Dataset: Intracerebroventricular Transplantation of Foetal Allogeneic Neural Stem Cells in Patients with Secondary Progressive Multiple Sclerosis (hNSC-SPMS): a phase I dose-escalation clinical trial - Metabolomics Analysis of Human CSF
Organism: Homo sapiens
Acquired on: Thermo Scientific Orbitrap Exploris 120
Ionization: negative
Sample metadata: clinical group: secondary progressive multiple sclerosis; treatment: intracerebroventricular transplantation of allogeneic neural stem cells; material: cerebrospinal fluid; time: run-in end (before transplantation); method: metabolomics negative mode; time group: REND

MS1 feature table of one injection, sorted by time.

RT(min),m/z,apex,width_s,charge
2.28,226.9869,7.4e5,1,-
2.28,581.0498,2.2e5,2,-
2.28,467.2323,1.3e5,6,-
2.28,469.2925,1.3e5,6,-
2.28,317.0370,1.3e6,1,-
2.28,507.0124,1.3e6,1,1
2.28,453.0906,1.1e6,1,-
2.28,471.0796,8.2e5,1,-
2.28,743.1390,7.9e5,1,1
2.28,479.1082,6.0e5,1,-
2.28,503.0689,5.5e5,1,-
2.28,432.0821,5.4e5,1,-
2.28,493.1236,4.4e5,1,-
2.28,439.0755,3.6e5,1,-
2.28,345.0320,3.4e5,3,-
2.28,125.9003,3.4e5,1,-
2.28,477.0925,2.7e5,1,-
2.28,161.0456,2.5e5,5,-
2.28,582.1045,2.2e5,3,-
2.28,403.2701,1.8e5,3,-
2.29,312.1721,2.7e5,8,-
2.29,361.2780,1.8e5,6,-
2.29,455.2679,1.2e5,1,-
2.29,523.0619,9.2e5,1,1
2.29,595.1016,7.3e5,1,-
2.29,505.0517,6.6e5,1,-
2.29,931.1310,6.0e5,4,-
2.29,596.1021,5.4e5,2,-
2.29,227.0219,4.8e5,1,-
2.29,243.0356,4.0e5,1,-
2.29,473.3851,2.9e5,8,-
2.29,311.0630,2.4e5,2,-
2.29,933.1293,2.1e5,4,-
2.29,579.0701,1.8e5,2,-
2.29,805.5781,1.7e5,3,-
2.29,392.3173,1.5e5,7,-
2.29,418.3255,1.1e5,5,-
2.30,357.0138,8.3e5,1,-
2.30,282.9951,6.8e5,1,-
2.30,526.0910,6.7e5,1,-
2.30,225.0076,6.2e5,1,-
2.30,242.0385,5.9e5,2,-
2.30,301.0058,5.1e5,2,-
2.30,929.1330,4.7e5,4,1
2.30,367.1254,4.1e5,1,-
2.30,74.9908,1.8e5,2,-
2.30,408.2688,1.6e5,7,-
2.30,594.3759,1.3e5,6,-
2.30,138.8602,1.2e5,6,-
2.30,685.1694,9.4e4,3,-
2.30,519.1036,1.3e6,1,-
2.30,353.0490,1.3e6,1,-
2.30,356.0842,1.0e6,1,-
2.30,619.2834,7.2e5,1,1
2.30,509.1010,5.3e5,1,-
2.30,167.0202,4.5e5,2,-
2.30,376.0741,4.1e5,1,-
2.30,439.1831,2.4e5,1,-
2.30,366.1669,2.3e5,3,-
2.30,403.3248,2.0e5,6,-
2.30,820.5631,1.9e5,2,-
2.30,393.1046,1.9e5,3,-
2.30,954.1230,1.8e5,3,1
2.30,443.1414,1.8e5,2,-
2.30,501.4163,1.7e5,3,-
2.30,745.1182,1.7e5,2,-
2.30,746.1178,1.6e5,2,-
2.30,161.9136,1.5e5,5,-
2.30,778.5603,1.3e5,4,-
2.31,134.8662,7.1e5,25,-
2.31,487.0168,6.5e5,2,1
2.31,662.0562,5.1e5,1,1
2.31,486.0198,4.9e5,2,-
2.31,248.0800,4.6e5,7,-
2.31,512.0387,3.9e5,1,-
2.31,68.9958,3.9e5,12,-
2.31,82.9541,2.8e5,9,-
2.31,329.2883,1.9e5,5,-
2.31,300.0803,1.6e5,3,-
2.31,307.2007,1.5e5,2,-
2.31,956.1513,1.2e5,5,-
2.31,156.9123,1.1e5,5,-
2.31,171.1027,1.1e5,5,-
2.31,160.0377,1.0e5,5,-
2.31,121.0295,9.1e4,5,-
2.31,271.2278,6.8e5,2,1
2.31,293.1793,1.5e5,4,-
2.31,378.2939,1.4e5,5,-
2.31,850.4901,1.0e5,4,-
2.32,463.0590,1.0e6,2,1
2.32,595.1195,9.0e5,2,1
2.32,593.1223,5.6e5,3,1
2.32,715.1256,2.6e5,3,1
2.32,353.1993,2.4e5,4,-
2.32,180.0336,1.8e5,7,-
2.32,277.0334,1.6e5,3,-
2.32,149.0608,1.0e5,3,-
2.32,743.0849,7.9e4,2,-
2.32,729.1414,1.0e6,3,1
2.32,269.2122,4.8e5,2,1
